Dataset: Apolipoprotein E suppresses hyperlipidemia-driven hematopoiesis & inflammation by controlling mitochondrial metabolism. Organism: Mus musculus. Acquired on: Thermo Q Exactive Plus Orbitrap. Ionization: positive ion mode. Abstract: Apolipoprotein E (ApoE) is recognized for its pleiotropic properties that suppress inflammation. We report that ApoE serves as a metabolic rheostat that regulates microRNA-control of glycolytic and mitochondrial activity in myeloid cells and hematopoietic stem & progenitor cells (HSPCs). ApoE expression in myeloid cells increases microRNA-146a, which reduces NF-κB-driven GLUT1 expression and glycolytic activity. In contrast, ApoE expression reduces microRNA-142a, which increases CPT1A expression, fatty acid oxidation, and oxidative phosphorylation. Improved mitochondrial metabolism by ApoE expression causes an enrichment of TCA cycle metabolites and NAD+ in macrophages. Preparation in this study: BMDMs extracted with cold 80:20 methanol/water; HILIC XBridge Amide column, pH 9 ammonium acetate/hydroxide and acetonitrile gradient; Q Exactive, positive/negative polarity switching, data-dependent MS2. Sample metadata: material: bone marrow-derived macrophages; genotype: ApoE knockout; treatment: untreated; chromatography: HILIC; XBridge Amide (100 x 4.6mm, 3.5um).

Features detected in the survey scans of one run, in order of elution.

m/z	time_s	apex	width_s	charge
204.9405	694	6.8e4	39	-
272.0176	694	6.5e4	32	-
126.0220	694	6.2e4	99	-
180.0633	694	5.5e4	46	-
238.0473	694	4.4e4	8	-
265.1160	695	7.7e5	17	1
281.0895	695	4.3e5	15	1
194.0785	695	3.1e5	32	-
260.9280	695	1.9e5	45	-
250.9492	695	1.5e5	29	-
293.9627	695	1.3e5	22	-
336.1526	695	9.9e4	15	-
268.1885	695	9.1e4	34	-
276.1193	695	8.2e4	10	-
590.9921	695	8.1e4	27	-
180.9872	695	7.9e4	66	-
342.9305	695	7.8e4	27	-
278.0996	695	7.3e4	13	-
84.0573	695	7.2e4	23	-
299.0089	695	5.7e4	25	-
263.9850	695	4.8e4	34	-
344.9842	697	5.2e5	50	1
121.9744	697	3.5e5	50	-
247.0040	697	3.3e5	68	1
308.0907	697	1.8e5	17	-
123.9715	697	1.3e5	49	-
370.9948	697	8.6e4	22	-
452.9977	697	5.9e4	15	-
330.0729	697	5.8e4	44	-
286.9515	697	5.7e4	29	-
253.0478	697	5.6e4	22	-
105.0485	697	5.6e4	29	-
164.9301	697	4.5e4	30	-
271.0900	699	5.3e5	10	-
62.9820	699	4.3e5	56	-
426.9872	699	3.0e5	40	-
315.0537	699	2.9e5	10	-
242.9617	699	2.5e5	46	-
308.9332	699	2.4e5	39	-
268.9153	699	1.4e5	37	-
104.0084	699	1.1e5	47	-
392.0337	699	1.0e5	15	-
397.0566	699	1.0e5	8	-
390.9361	699	9.3e4	28	-
350.9181	699	7.0e4	18	-
187.0240	699	6.7e4	22	-
382.9488	699	6.4e4	42	-
492.9418	699	4.7e4	20	-
293.0718	700	4.4e5	10	1
348.0699	700	3.8e5	15	-
218.9432	700	2.7e5	63	-
282.0348	700	2.5e5	10	-
329.0069	700	2.1e5	37	-
370.0518	700	1.8e5	17	-
508.9904	700	1.4e5	32	-
288.9919	700	1.1e5	46	-
325.9987	700	8.1e4	7	-
323.0022	700	5.7e4	48	-
518.9657	700	4.1e4	10	-
260.0529	702	3.8e5	10	-
304.0166	702	1.5e5	10	-
180.9784	702	1.2e5	75	-
210.9564	702	9.6e4	42	-
220.0815	702	7.8e4	18	-
64.0219	704	7.5e4	27	-
220.9095	704	5.1e4	39	-
220.9413	704	4.8e4	29	-
90.9766	704	4.7e4	12	-
442.9609	704	3.8e4	25	-
135.0664	704	3.8e4	10	-
306.1293	706	2.9e5	10	-
219.0974	706	2.7e5	10	-
202.9435	706	1.8e5	39	-
323.1444	706	1.7e5	12	-
300.9460	706	1.7e5	49	-
328.1111	706	1.2e5	10	-
304.0077	706	1.2e5	70	-
241.0792	706	1.1e5	10	-
345.1261	706	8.6e4	12	-
216.9693	706	8.4e4	12	-
438.1712	706	7.9e4	7	-
350.0928	706	6.5e4	7	-
270.9124	706	5.0e4	30	-
222.9065	706	3.9e4	13	-
144.9821	707	5.6e5	56	-
262.9816	707	5.4e5	66	-
249.0959	707	1.7e5	13	-
194.9875	707	1.4e5	10	-
112.8957	707	8.0e4	53	-
262.9254	707	7.8e4	28	-
271.0778	707	7.7e4	10	-
178.9250	707	6.5e4	34	-
138.9383	707	5.9e4	346	-
302.9739	707	3.2e4	22	-
227.1138	709	4.7e5	13	1
298.9722	709	1.2e5	15	-
464.1286	709	9.6e4	10	-
105.0052	709	8.0e4	15	-
412.1129	709	6.1e4	7	-
484.9604	709	5.3e4	14	-
